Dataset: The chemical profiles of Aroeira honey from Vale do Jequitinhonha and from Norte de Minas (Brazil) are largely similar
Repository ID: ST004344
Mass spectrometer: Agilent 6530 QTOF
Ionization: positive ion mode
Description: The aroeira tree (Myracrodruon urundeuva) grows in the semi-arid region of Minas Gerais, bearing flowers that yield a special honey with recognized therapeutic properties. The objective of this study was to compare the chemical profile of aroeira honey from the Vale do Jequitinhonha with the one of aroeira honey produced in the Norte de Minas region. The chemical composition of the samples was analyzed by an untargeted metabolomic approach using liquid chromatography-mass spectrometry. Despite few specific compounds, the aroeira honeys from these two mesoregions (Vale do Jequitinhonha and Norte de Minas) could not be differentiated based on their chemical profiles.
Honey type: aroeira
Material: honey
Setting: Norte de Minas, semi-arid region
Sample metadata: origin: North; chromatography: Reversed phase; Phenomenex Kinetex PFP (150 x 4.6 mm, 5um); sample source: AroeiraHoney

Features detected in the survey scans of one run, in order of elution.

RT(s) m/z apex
107 275.238 1.1e3
108 315.157 1.1e3
108 924.013 1.1e3
108 104.009 1.5e3
109 279.160 2.3e3
110 122.967 1.6e3
113 297.241 1.5e3
113 118.919 3.9e3
114 120.908 1.1e3
114 371.317 1.1e3
116 414.271 1.5e3
118 112.955 1.8e3
118 116.931 1.6e3
118 141.959 1.6e3
119 250.086 1.2e3
119 129.055 1.1e3
120 265.025 1.1e3
122 244.942 1.4e3
123 240.943 2.3e3
123 179.070 1.2e3
124 122.096 3.1e3
124 121.029 2.2e3
124 393.297 1.9e3
124 107.069 1.5e3
124 109.101 1.3e3
124 205.928 1.3e3
124 242.101 1.2e3
124 103.943 1.1e3
125 413.267 4.9e3
125 234.934 2.9e3
125 161.981 2.5e3
125 347.135 2.3e3
125 100.956 2.2e3
125 154.968 1.7e3
125 143.970 1.7e3
125 104.941 1.6e3
125 162.905 1.4e3
125 102.975 1.4e3
125 179.902 1.4e3
125 203.930 1.1e3
125 198.939 5.0e3
125 112.972 4.9e3
125 138.970 4.6e3
125 143.056 3.9e3
125 188.916 3.3e3
125 214.913 3.2e3
125 249.046 2.7e3
125 213.961 2.3e3
125 128.024 2.3e3
125 176.928 2.1e3
125 174.966 1.9e3
125 129.020 1.9e3
125 149.059 1.7e3
125 175.931 1.7e3
125 215.958 1.6e3
125 156.962 1.5e3
125 204.888 1.4e3
125 190.912 1.3e3
125 167.893 1.3e3
125 115.023 1.2e3
125 139.974 1.2e3
125 192.933 1.2e3
125 924.014 1.1e3
125 441.297 1.1e3
125 194.931 1.1e3
126 173.935 4.1e3
126 180.900 2.3e3
126 181.902 2.2e3
126 116.996 1.6e3
126 110.976 1.5e3
126 239.017 1.4e3
126 118.993 1.4e3
126 140.912 1.4e3
126 166.897 1.3e3
126 231.034 1.3e3
126 155.019 1.3e3
126 154.907 1.3e3
126 168.893 1.2e3
126 206.883 1.2e3
126 164.968 1.1e3
126 103.974 1.1e3
126 146.959 3.9e3
126 172.873 3.1e3
126 129.003 2.1e3
126 329.173 1.3e3
126 236.932 1.1e3
127 166.959 3.7e3
127 122.950 1.3e3
129 138.964 3.1e3
129 128.951 2.9e3
129 381.145 2.2e3
129 127.039 2.0e3
129 112.956 1.3e3
129 118.087 2.0e3
130 167.033 1.7e3
130 238.118 1.6e3
130 152.903 1.5e3
130 392.289 1.2e3
131 140.956 2.3e3
131 232.135 1.7e3
131 122.968 1.5e3
131 152.980 1.2e3
131 141.958 1.4e3
131 216.124 1.1e3
131 441.807 1.1e3
132 274.140 2.3e3
132 130.007 1.4e3
133 409.271 2.3e3
133 431.240 1.6e3
133 565.347 1.6e3
133 258.897 1.3e3
133 116.891 1.1e3
134 264.845 5.0e3
134 336.844 3.3e3
134 266.843 2.7e3
134 276.872 1.6e3
134 320.869 1.3e3
135 292.845 4.5e3
135 280.819 4.4e3
135 124.923 3.8e3
135 282.817 3.2e3
135 212.850 3.1e3
135 208.885 2.3e3
135 457.271 2.1e3
135 442.797 1.6e3
135 432.772 1.5e3
135 526.755 1.4e3
135 532.702 1.3e3
135 510.785 1.2e3
135 272.789 1.6e3
136 430.244 3.6e3
136 231.988 1.3e3
136 579.362 1.2e3
137 202.069 2.0e3
137 144.065 3.6e3
137 356.086 3.1e3
138 288.109 2.6e3
138 112.956 1.5e3
138 156.077 4.5e3
138 256.129 4.1e3
138 224.114 3.9e3
138 190.098 3.2e3
138 413.268 2.7e3
138 294.119 2.1e3
138 113.963 2.0e3
138 114.055 1.9e3
138 100.934 1.7e3
138 340.113 1.4e3
138 272.123 1.3e3
138 130.086 1.2e3
139 176.092 4.0e3
139 307.120 2.5e3
139 220.108 2.4e3
139 266.122 1.8e3
139 133.928 1.4e3
139 158.082 1.2e3
139 116.930 1.1e3
139 188.093 5.1e3
139 146.082 4.0e3
139 480.182 3.2e3
139 312.130 2.7e3
139 118.918 2.5e3
139 120.954 1.7e3
139 166.960 1.7e3
139 170.083 1.7e3
139 116.069 1.6e3
139 386.165 1.5e3
139 100.955 1.3e3
139 393.294 1.1e3
140 136.931 3.7e3
140 118.920 2.9e3
140 152.070 2.1e3
140 124.087 1.5e3
140 391.285 1.5e3
140 148.098 1.3e3
140 368.158 1.2e3
140 152.981 1.1e3
140 337.172 1.1e3
140 138.964 2.5e3
140 240.943 2.2e3
140 381.143 1.8e3
140 122.968 1.6e3
140 152.902 1.1e3
140 141.958 1.1e3
141 106.066 5.1e3
141 116.976 4.8e3
141 131.930 3.0e3
141 128.952 2.5e3
141 140.957 2.4e3
141 122.097 1.9e3
141 109.944 1.4e3
141 279.161 1.2e3
141 413.264 2.3e3
141 231.101 1.9e3
141 297.137 1.5e3
141 122.059 1.2e3
142 265.140 4.1e3
142 247.128 3.4e3
142 232.132 2.5e3
142 249.045 2.0e3
